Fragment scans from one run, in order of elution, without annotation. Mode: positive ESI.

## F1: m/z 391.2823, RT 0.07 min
148.9445 (1.000), 279.1394 (0.946), 113.1317 (0.359), 261.1420 (0.214), 166.9961 (0.203), 70.9912 (0.147), 373.3092 (0.102)

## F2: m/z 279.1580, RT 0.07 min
149.0229 (1.000), 279.1612 (0.283)

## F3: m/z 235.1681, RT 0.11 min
217.1428 (1.000), 121.0338 (0.285), 207.1901 (0.168), 165.1214 (0.161), 179.1291 (0.148), 199.2009 (0.129), 57.0893 (0.108), 187.9071 (0.096), 177.1169 (0.077), 191.1399 (0.071), 189.8674 (0.044), 66.9458 (0.043), 197.7919 (0.041)

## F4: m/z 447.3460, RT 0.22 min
431.0923 (1.000), 141.0143 (0.934), 289.1413 (0.908), 429.3247 (0.542), 430.3405 (0.308), 99.0633 (0.302), 85.0813 (0.265), 307.2168 (0.160), 388.0771 (0.156), 149.0064 (0.120), 405.8976 (0.109), 188.0495 (0.103), 287.3453 (0.099), 343.1601 (0.094), 329.1181 (0.091), 404.0009 (0.089), 195.0070 (0.087), 251.2860 (0.083)

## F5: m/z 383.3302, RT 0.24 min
365.1762 (1.000), 224.9470 (0.364), 213.1764 (0.364), 360.8139 (0.358), 257.2141 (0.325), 233.0650 (0.324), 175.2005 (0.272), 319.9377 (0.230), 342.8245 (0.226), 259.8681 (0.218), 121.0810 (0.207), 339.3136 (0.206), 295.3604 (0.186), 105.0772 (0.178), 283.3092 (0.176), 365.9402 (0.176), 243.0732 (0.173), 239.2874 (0.169)

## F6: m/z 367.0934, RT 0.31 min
309.1760 (1.000), 349.4171 (0.603), 340.1158 (0.295), 325.9792 (0.257), 253.1101 (0.217), 254.2156 (0.205), 325.1473 (0.159), 169.1847 (0.142), 307.3813 (0.134), 175.2115 (0.133), 283.2122 (0.117), 241.2774 (0.105), 209.2532 (0.104), 287.3551 (0.104), 324.3640 (0.084), 249.1775 (0.080), 108.9159 (0.076), 163.2111 (0.076)

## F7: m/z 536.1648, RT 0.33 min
519.1848 (1.000), 503.1984 (0.532), 281.0177 (0.381), 517.9103 (0.109), 502.4666 (0.096), 299.1424 (0.088), 478.6674 (0.074), 297.0017 (0.057), 476.8807 (0.043), 497.7867 (0.042), 474.4574 (0.041)

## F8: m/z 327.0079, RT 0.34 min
251.0544 (1.000), 309.3452 (0.323), 183.1270 (0.190), 197.2155 (0.106), 169.2000 (0.102), 265.2258 (0.099), 269.0320 (0.098), 175.0633 (0.095), 291.3216 (0.086), 268.2800 (0.072), 253.1380 (0.070), 250.1127 (0.069), 151.1061 (0.067), 267.3355 (0.064), 292.2028 (0.055), 207.2359 (0.051), 177.1028 (0.047), 281.2321 (0.041)

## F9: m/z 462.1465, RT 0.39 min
445.2933 (1.000), 444.1055 (0.455), 420.2088 (0.152), 417.1103 (0.093), 429.1142 (0.090), 111.0113 (0.071), 404.3518 (0.070), 299.1423 (0.066), 339.2874 (0.062), 432.9002 (0.056), 411.3696 (0.055), 183.1558 (0.053), 399.4498 (0.051), 177.0178 (0.050), 405.1855 (0.045), 427.2986 (0.045), 421.1656 (0.043)

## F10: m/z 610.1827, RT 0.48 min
355.0720 (1.000), 575.4456 (0.193), 425.4550 (0.179), 593.3099 (0.159), 592.0981 (0.137), 355.9220 (0.086), 343.3700 (0.073), 371.2302 (0.070), 577.2656 (0.056), 402.8828 (0.052), 281.2586 (0.049), 595.8300 (0.045)

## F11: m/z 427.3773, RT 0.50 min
269.1607 (1.000), 287.2231 (0.219), 315.2646 (0.197), 129.0148 (0.148), 185.0695 (0.093), 367.1244 (0.064), 110.9869 (0.057), 141.1245 (0.057), 368.2617 (0.043)

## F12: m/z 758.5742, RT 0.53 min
184.0590 (1.000), 503.1959 (0.961), 429.1635 (0.442), 415.0087 (0.366), 281.0112 (0.353), 340.9628 (0.212), 264.8002 (0.190), 354.9190 (0.174), 299.0288 (0.160), 504.3016 (0.132), 473.3194 (0.127), 740.4567 (0.124), 279.0403 (0.116), 656.9235 (0.103), 341.9359 (0.096), 437.4535 (0.091), 606.8109 (0.059), 432.8552 (0.057)

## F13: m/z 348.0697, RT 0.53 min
135.9917 (1.000), 327.0820 (0.654), 330.2127 (0.333), 306.8523 (0.253), 306.0291 (0.197), 230.0849 (0.177), 302.9126 (0.175), 313.1652 (0.123), 320.3199 (0.110), 262.9118 (0.096), 287.2032 (0.095), 283.1619 (0.054), 288.0999 (0.052)

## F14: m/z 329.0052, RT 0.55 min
253.0080 (1.000), 311.1842 (0.871), 251.0495 (0.849), 185.1090 (0.348), 183.1966 (0.207), 288.1024 (0.194), 268.2944 (0.172), 285.0842 (0.129), 176.8906 (0.115), 255.2812 (0.113), 249.2966 (0.098), 174.8895 (0.095), 209.0270 (0.088), 244.1173 (0.084), 270.8702 (0.076), 306.0256 (0.070), 133.0298 (0.067), 295.2964 (0.053)

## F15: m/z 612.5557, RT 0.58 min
577.6420 (1.000), 339.3078 (0.771), 355.0146 (0.658), 357.1550 (0.553), 313.3229 (0.384), 595.1650 (0.351), 595.9352 (0.262), 373.1428 (0.242), 570.8804 (0.218), 522.1683 (0.191), 356.1773 (0.187), 314.3521 (0.169), 553.0004 (0.160), 568.2080 (0.150), 471.3222 (0.116), 318.3766 (0.099), 437.2945 (0.095), 221.9756 (0.093)

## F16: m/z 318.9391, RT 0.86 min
301.0845 (1.000), 258.9576 (0.420), 281.0337 (0.149), 243.0204 (0.134), 302.1698 (0.101), 300.3441 (0.086), 238.2444 (0.077), 279.7429 (0.069), 122.9420 (0.054)

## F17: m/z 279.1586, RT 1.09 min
205.0333 (1.000), 148.9584 (0.267), 261.2913 (0.229), 167.0017 (0.103), 233.7468 (0.099), 235.9049 (0.067), 219.0204 (0.049), 234.8819 (0.042)

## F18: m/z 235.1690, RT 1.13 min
217.1962 (1.000), 163.1165 (0.230), 189.0966 (0.212), 193.9433 (0.143), 179.0654 (0.118), 175.2090 (0.069), 193.1224 (0.057), 218.0338 (0.051)

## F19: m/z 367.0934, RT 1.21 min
309.0592 (1.000), 340.1749 (0.422), 349.2019 (0.197), 293.2540 (0.143), 325.1563 (0.096), 297.3656 (0.069), 301.3498 (0.058), 323.0997 (0.057), 231.1774 (0.052), 233.1732 (0.052), 311.2853 (0.051), 111.0080 (0.041)

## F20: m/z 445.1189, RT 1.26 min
429.1059 (1.000), 427.0221 (0.188), 384.9093 (0.104), 428.1377 (0.083), 341.2405 (0.074), 406.0789 (0.050)

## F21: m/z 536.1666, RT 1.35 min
519.2177 (1.000), 503.0626 (0.300), 281.0694 (0.122), 518.0106 (0.084)

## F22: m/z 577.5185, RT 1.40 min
265.2667 (1.000), 239.2380 (0.648), 569.2926 (0.622), 577.5191 (0.342), 311.2313 (0.282), 321.3002 (0.248), 483.4917 (0.231), 534.2504 (0.227), 247.2990 (0.226), 503.5781 (0.197), 221.2750 (0.196), 531.8395 (0.195), 504.3659 (0.184), 135.1283 (0.162), 561.5386 (0.137), 559.1113 (0.131), 504.9724 (0.130), 445.9855 (0.128)

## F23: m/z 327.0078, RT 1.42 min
251.1511 (1.000), 309.1591 (0.285), 175.0545 (0.179), 253.2560 (0.121), 241.2323 (0.116), 239.1116 (0.109), 286.2182 (0.094), 318.2654 (0.079), 250.1013 (0.077), 234.2533 (0.072), 104.9961 (0.057), 273.2375 (0.049), 264.0720 (0.045), 284.0858 (0.044), 180.9576 (0.042)

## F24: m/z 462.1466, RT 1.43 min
445.1431 (1.000), 443.9697 (0.242), 402.3080 (0.186), 167.0585 (0.110), 322.3673 (0.089), 420.9487 (0.060), 321.3357 (0.056), 404.3319 (0.051), 233.1653 (0.050), 416.7590 (0.049), 183.0735 (0.044), 359.3231 (0.040)

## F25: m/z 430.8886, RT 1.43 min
321.0455 (1.000), 319.0168 (0.524), 395.7961 (0.373), 413.0380 (0.345), 343.1165 (0.275), 210.9464 (0.205), 407.7810 (0.167), 277.3225 (0.151), 389.0763 (0.144), 387.0492 (0.127), 371.0102 (0.110), 331.0960 (0.107), 208.9723 (0.107), 369.2117 (0.103), 259.1753 (0.103), 376.9286 (0.087), 178.1868 (0.079), 345.1056 (0.074)

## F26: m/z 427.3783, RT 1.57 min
269.2237 (1.000), 287.2266 (0.307), 129.0391 (0.178), 315.3580 (0.162), 111.0337 (0.081), 409.1630 (0.076), 369.1946 (0.063), 185.1774 (0.060), 367.1586 (0.044), 385.1169 (0.042), 350.9062 (0.041)

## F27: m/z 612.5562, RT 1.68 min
357.2205 (1.000), 577.6924 (0.700), 355.1020 (0.540), 595.7374 (0.490), 356.2482 (0.476), 313.1983 (0.459), 594.0931 (0.395), 595.0819 (0.352), 570.8771 (0.292), 304.2232 (0.280), 358.1772 (0.220), 339.4169 (0.199), 373.2840 (0.192), 416.1533 (0.182), 506.4152 (0.172), 552.9410 (0.152), 281.0908 (0.146), 579.4966 (0.137)

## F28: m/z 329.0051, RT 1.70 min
252.9814 (1.000), 269.2570 (0.402), 251.0151 (0.383), 175.0020 (0.276), 202.8089 (0.212), 287.0518 (0.210), 226.2761 (0.131), 292.9450 (0.128), 209.1826 (0.112), 249.9369 (0.111), 312.2183 (0.101), 128.9660 (0.088), 186.9334 (0.086), 283.2555 (0.081), 241.0616 (0.068), 119.0033 (0.051)

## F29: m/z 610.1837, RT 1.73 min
355.0813 (1.000), 425.4506 (0.168), 577.1631 (0.139), 281.1782 (0.125), 371.0642 (0.088), 221.0991 (0.067), 575.6088 (0.051), 337.3946 (0.050), 239.0923 (0.049), 593.1263 (0.048), 591.6271 (0.041)

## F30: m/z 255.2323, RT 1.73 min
195.1866 (1.000), 209.1608 (0.523), 123.0187 (0.316), 175.1975 (0.272), 227.0740 (0.255), 156.9837 (0.208), 223.0866 (0.177), 215.0278 (0.165), 238.2121 (0.165), 141.1116 (0.135), 181.0317 (0.124)

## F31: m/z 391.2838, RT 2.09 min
279.1208 (1.000), 148.9427 (0.956), 167.0021 (0.256), 113.1330 (0.247), 261.2072 (0.174), 373.2847 (0.094), 331.0476 (0.048)

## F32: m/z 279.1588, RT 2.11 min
205.1620 (1.000), 149.0270 (0.416), 261.2590 (0.289), 166.9921 (0.144), 191.1794 (0.071), 195.1658 (0.061), 223.1453 (0.047), 256.0734 (0.046), 218.9957 (0.045)

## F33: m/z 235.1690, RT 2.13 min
217.1525 (1.000), 121.1144 (0.275), 179.1367 (0.231), 57.0133 (0.146), 177.1450 (0.117)

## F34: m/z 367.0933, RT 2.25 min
308.9832 (1.000), 340.1881 (0.463), 349.3170 (0.233), 321.3776 (0.088), 325.0834 (0.083), 193.1501 (0.073), 205.0246 (0.063), 290.9370 (0.049), 284.9111 (0.048), 303.3706 (0.043), 183.1642 (0.043), 307.8508 (0.042), 313.2910 (0.041)

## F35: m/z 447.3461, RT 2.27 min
141.0606 (1.000), 289.2618 (0.553), 431.1558 (0.383), 430.2308 (0.243), 85.1133 (0.196), 307.1668 (0.175), 429.0722 (0.167), 99.0921 (0.116), 389.3889 (0.101), 343.1055 (0.071), 438.9905 (0.070), 173.1372 (0.053), 148.9749 (0.052), 363.2012 (0.052), 305.0560 (0.050), 274.3349 (0.046), 367.0915 (0.043), 329.1584 (0.042)

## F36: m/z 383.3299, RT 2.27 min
365.3489 (1.000), 323.2529 (0.231), 342.9876 (0.206), 253.2489 (0.175), 340.9792 (0.164), 137.1501 (0.155), 193.1887 (0.140), 313.3260 (0.131), 269.2675 (0.104), 311.1550 (0.082), 358.2640 (0.077), 183.2094 (0.075), 366.0407 (0.060), 196.9324 (0.058), 177.1648 (0.048), 85.1179 (0.046)

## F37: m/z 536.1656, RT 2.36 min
519.1898 (1.000), 503.2101 (0.414), 281.1136 (0.212), 299.1292 (0.076), 519.8292 (0.040), 528.4227 (0.040)

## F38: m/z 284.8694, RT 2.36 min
267.3078 (1.000), 265.0196 (0.385), 249.1024 (0.287), 243.0471 (0.239), 262.0482 (0.187), 149.0275 (0.175), 120.0537 (0.157), 248.2057 (0.123), 199.0235 (0.113), 268.2645 (0.083), 159.1114 (0.065)

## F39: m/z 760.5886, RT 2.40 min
184.0241 (1.000), 252.1101 (0.132), 281.0932 (0.105), 310.1677 (0.088), 429.2598 (0.087), 505.2009 (0.086), 283.1748 (0.076), 606.7996 (0.063), 165.9157 (0.062), 744.5463 (0.061), 743.6755 (0.045), 742.8133 (0.043), 740.3641 (0.043), 329.0997 (0.042)

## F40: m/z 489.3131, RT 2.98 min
133.0858 (1.000), 177.1119 (0.383), 102.0673 (0.193), 124.0804 (0.136), 155.0989 (0.105), 221.1383 (0.094), 199.1250 (0.071), 146.0937 (0.047), 131.0700 (0.040)

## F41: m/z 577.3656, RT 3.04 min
133.0858 (1.000), 177.1119 (0.408), 102.0672 (0.157), 124.0804 (0.105), 221.1381 (0.099), 155.0990 (0.083), 199.1249 (0.063), 175.0961 (0.059), 131.0701 (0.059), 146.0936 (0.058)

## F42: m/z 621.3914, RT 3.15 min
133.0858 (1.000), 177.1120 (0.368), 102.0672 (0.182), 124.0803 (0.108), 221.1381 (0.105), 155.0991 (0.083), 131.0703 (0.073), 199.1251 (0.071), 117.0907 (0.049), 175.0957 (0.043), 146.0938 (0.042)

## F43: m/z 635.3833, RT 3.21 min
591.4279 (1.000), 177.0270 (0.819), 547.3953 (0.672), 353.2432 (0.622), 309.1522 (0.621), 397.2532 (0.554), 265.1346 (0.527), 626.9302 (0.514), 441.2567 (0.461), 132.9754 (0.414), 221.0930 (0.384), 617.5892 (0.347), 485.3351 (0.290), 529.3582 (0.285), 503.4037 (0.271), 371.2975 (0.203), 175.0202 (0.166), 618.5103 (0.151)

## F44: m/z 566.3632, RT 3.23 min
133.0858 (1.000), 134.0891 (0.317), 169.9857 (0.159), 177.1123 (0.143), 135.0901 (0.113), 178.1156 (0.086), 176.0401 (0.084), 90.0626 (0.057), 251.9886 (0.056), 372.1654 (0.054), 91.0635 (0.051), 135.0026 (0.042)

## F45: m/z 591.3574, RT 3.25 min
509.1579 (1.000), 133.0858 (0.573), 280.0920 (0.143), 177.1122 (0.124), 344.9836 (0.120), 262.9812 (0.102), 327.1390 (0.075), 371.1655 (0.064), 345.9700 (0.059), 263.1366 (0.049), 251.1359 (0.043), 160.0341 (0.042)

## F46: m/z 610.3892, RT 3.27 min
169.9856 (1.000), 128.9534 (0.544), 135.0027 (0.260), 281.9993 (0.236), 133.0858 (0.215), 140.0681 (0.208), 176.0404 (0.165), 251.9886 (0.156), 134.0190 (0.104), 251.1373 (0.079), 364.0052 (0.071), 134.0892 (0.057), 281.0144 (0.054), 582.3207 (0.052)

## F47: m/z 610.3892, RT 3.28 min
593.4533 (1.000), 528.0646 (0.332), 446.1215 (0.293), 601.5804 (0.097), 529.0960 (0.077), 592.4602 (0.073), 355.1050 (0.042)

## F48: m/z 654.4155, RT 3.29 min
133.0858 (1.000), 176.0403 (0.566), 162.0499 (0.407), 226.1046 (0.346), 167.0307 (0.257), 251.1356 (0.240), 134.0893 (0.211), 160.0343 (0.163), 177.1112 (0.163), 326.0565 (0.160), 296.0106 (0.141), 169.9863 (0.102), 135.0895 (0.100), 128.9538 (0.098), 178.1160 (0.097), 326.0212 (0.094), 90.0626 (0.091), 244.0548 (0.084)

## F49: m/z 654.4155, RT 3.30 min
637.4329 (1.000), 572.1953 (0.207), 645.5552 (0.180), 490.2260 (0.149), 636.4902 (0.098), 573.1338 (0.090), 594.1887 (0.083), 646.4548 (0.055), 491.0968 (0.055)

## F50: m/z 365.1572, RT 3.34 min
356.6694 (1.000), 162.1286 (0.658), 348.0163 (0.549), 283.0516 (0.475), 137.0387 (0.374), 226.1958 (0.279), 223.0606 (0.257), 253.9825 (0.250), 333.2200 (0.171), 252.2464 (0.129), 229.9899 (0.129), 319.8409 (0.126), 218.2148 (0.122), 186.9909 (0.116), 350.1484 (0.097), 305.2000 (0.092), 203.9730 (0.079), 282.2235 (0.067)

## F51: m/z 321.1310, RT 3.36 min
192.0375 (1.000), 238.9972 (0.805), 303.1070 (0.726), 204.1805 (0.721), 191.0795 (0.323), 220.9734 (0.222), 180.0402 (0.210), 204.9277 (0.191), 244.1701 (0.172), 158.9780 (0.147), 97.0875 (0.146), 247.2686 (0.142), 277.0195 (0.134), 221.9566 (0.123), 179.1098 (0.112), 184.1340 (0.107), 278.1794 (0.099), 99.0499 (0.097)

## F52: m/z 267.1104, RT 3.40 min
144.9110 (1.000), 208.1184 (0.943), 249.2203 (0.461), 221.1068 (0.313), 122.0813 (0.183), 123.1177 (0.177), 160.9509 (0.148), 136.1661 (0.102), 181.1339 (0.100), 143.9996 (0.096), 209.2353 (0.096), 180.0155 (0.093), 156.9979 (0.090), 205.0821 (0.089), 235.1190 (0.069), 109.0522 (0.046)

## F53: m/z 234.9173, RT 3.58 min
207.2014 (1.000), 217.2495 (0.964), 189.0922 (0.368), 149.0897 (0.258), 103.0602 (0.127), 179.1609 (0.126), 135.1469 (0.114), 87.1073 (0.107), 217.9356 (0.097), 165.1041 (0.080), 159.0618 (0.063), 147.0127 (0.060), 85.0441 (0.053), 177.1279 (0.043)

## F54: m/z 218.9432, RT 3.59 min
159.0654 (1.000), 203.1427 (0.463), 121.1010 (0.436), 160.0658 (0.378), 134.1476 (0.355), 160.1621 (0.326)

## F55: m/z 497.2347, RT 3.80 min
488.2053 (1.000), 488.9094 (0.279), 479.1512 (0.271), 479.9670 (0.125)

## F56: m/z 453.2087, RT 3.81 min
444.1033 (1.000), 444.8336 (0.203), 435.1321 (0.194), 435.7814 (0.072)

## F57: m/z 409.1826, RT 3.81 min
399.9666 (1.000), 400.7715 (0.370), 391.0504 (0.181), 391.8085 (0.178), 221.1575 (0.040)

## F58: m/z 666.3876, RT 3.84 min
649.3760 (1.000), 657.5905 (0.758), 631.4099 (0.332), 635.5576 (0.048), 613.5627 (0.043)

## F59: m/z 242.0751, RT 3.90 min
224.0452 (1.000), 225.0140 (0.377), 207.0262 (0.208), 223.0985 (0.161), 197.0153 (0.128), 184.0690 (0.085), 196.0381 (0.050), 198.1261 (0.043)

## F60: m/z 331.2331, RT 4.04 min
185.0861 (1.000), 199.1371 (0.227), 256.2358 (0.114), 187.1324 (0.103)

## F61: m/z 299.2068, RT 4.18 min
198.1538 (1.000), 281.1721 (0.434), 267.2066 (0.242), 155.0738 (0.141), 199.0994 (0.114), 253.2636 (0.104), 282.1644 (0.069), 256.2468 (0.068), 113.0892 (0.057), 185.2021 (0.055), 184.1411 (0.054), 169.0600 (0.049), 238.1105 (0.049), 107.0757 (0.045), 257.2056 (0.044), 204.1760 (0.044)

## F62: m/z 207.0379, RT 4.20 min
179.0146 (1.000), 189.1521 (0.385), 138.9865 (0.188), 165.1195 (0.099), 140.9973 (0.068), 147.1216 (0.058), 163.0451 (0.052), 125.0022 (0.046), 151.0284 (0.041)

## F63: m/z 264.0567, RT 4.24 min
229.1109 (1.000), 246.1699 (0.803), 247.1327 (0.519), 201.0649 (0.388), 219.1312 (0.270), 204.1374 (0.266), 232.0112 (0.251), 125.0930 (0.229), 208.1375 (0.193), 228.2683 (0.176), 236.2599 (0.173), 162.1875 (0.160), 222.1702 (0.145), 208.7933 (0.113), 229.9415 (0.083), 74.9111 (0.077), 95.0755 (0.059), 101.0044 (0.057)

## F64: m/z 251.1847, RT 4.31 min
117.0909 (1.000), 233.0838 (0.887), 175.1326 (0.196), 234.0685 (0.141), 215.1182 (0.136), 222.0674 (0.131), 120.0806 (0.111), 180.1017 (0.106), 241.9875 (0.101), 193.0834 (0.055), 204.0582 (0.053), 193.1449 (0.051), 216.1243 (0.044)

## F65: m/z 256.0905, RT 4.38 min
196.1370 (1.000), 238.0901 (0.388), 195.1703 (0.255), 197.0446 (0.136), 225.1176 (0.107), 239.2258 (0.105), 237.2420 (0.067), 207.0533 (0.047), 182.1497 (0.045)

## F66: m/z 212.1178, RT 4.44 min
180.1490 (1.000), 194.1115 (0.430), 148.0650 (0.211), 135.9443 (0.188), 142.0606 (0.177), 138.0993 (0.161), 195.1593 (0.158), 152.1010 (0.153), 184.1815 (0.131), 176.1768 (0.098), 73.0917 (0.067), 143.0032 (0.064), 154.1033 (0.061), 151.0901 (0.060), 166.1488 (0.049)

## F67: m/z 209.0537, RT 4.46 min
191.1207 (1.000), 181.1011 (0.935), 140.9962 (0.447), 165.0509 (0.073), 192.0772 (0.073), 143.0707 (0.069), 126.9570 (0.058), 179.9420 (0.052), 178.9944 (0.044), 132.9720 (0.043)

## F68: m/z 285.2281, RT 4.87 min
185.0845 (1.000), 228.1541 (0.106), 143.0452 (0.104)

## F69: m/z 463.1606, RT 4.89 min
343.1180 (1.000), 135.0527 (0.203), 230.0464 (0.118), 231.0545 (0.117), 463.1579 (0.056)

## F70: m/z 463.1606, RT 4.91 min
343.1144 (1.000), 445.4520 (0.155), 454.6988 (0.141), 446.2543 (0.094), 427.3979 (0.057), 369.0636 (0.046)

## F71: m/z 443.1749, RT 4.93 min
342.3642 (1.000), 425.2591 (0.915), 240.0775 (0.863), 434.9627 (0.704), 378.8351 (0.569), 378.1382 (0.445), 434.1293 (0.358), 341.2312 (0.344), 102.0867 (0.210), 399.1288 (0.209), 385.1787 (0.207), 184.1206 (0.182), 301.2540 (0.182), 383.2280 (0.182), 273.9113 (0.175), 426.2285 (0.170), 380.2920 (0.167), 258.1490 (0.156)

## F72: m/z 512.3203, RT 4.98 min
503.3611 (1.000), 495.3493 (0.711), 504.1753 (0.214), 494.1565 (0.159), 477.4104 (0.156), 319.3772 (0.106), 283.0211 (0.089), 492.7809 (0.069), 442.0033 (0.065), 476.3839 (0.063), 449.4563 (0.059), 388.2491 (0.044), 399.7866 (0.041)

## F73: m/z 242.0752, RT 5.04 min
225.0944 (1.000), 207.0707 (0.508), 224.0773 (0.462), 211.1365 (0.114), 197.1158 (0.101), 184.2083 (0.075), 179.0098 (0.071), 100.1077 (0.068), 226.9408 (0.047), 208.0616 (0.046), 141.0468 (0.044), 139.0480 (0.041)

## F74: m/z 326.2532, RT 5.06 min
308.2428 (1.000), 318.3170 (0.980), 177.1175 (0.609), 251.0569 (0.589), 309.2357 (0.265), 100.0650 (0.221), 267.0800 (0.209), 232.1742 (0.141), 318.9913 (0.125), 174.9921 (0.111), 199.1656 (0.104), 303.1943 (0.102), 220.0533 (0.099), 253.2843 (0.094), 252.2429 (0.093), 250.2925 (0.089), 153.1748 (0.078), 294.2321 (0.078)

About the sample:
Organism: Papio anubis
Acquired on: LTQ Orbitrap Velos (Thermo Scientific)
Sample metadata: material: fetal cardiac tissue
Study: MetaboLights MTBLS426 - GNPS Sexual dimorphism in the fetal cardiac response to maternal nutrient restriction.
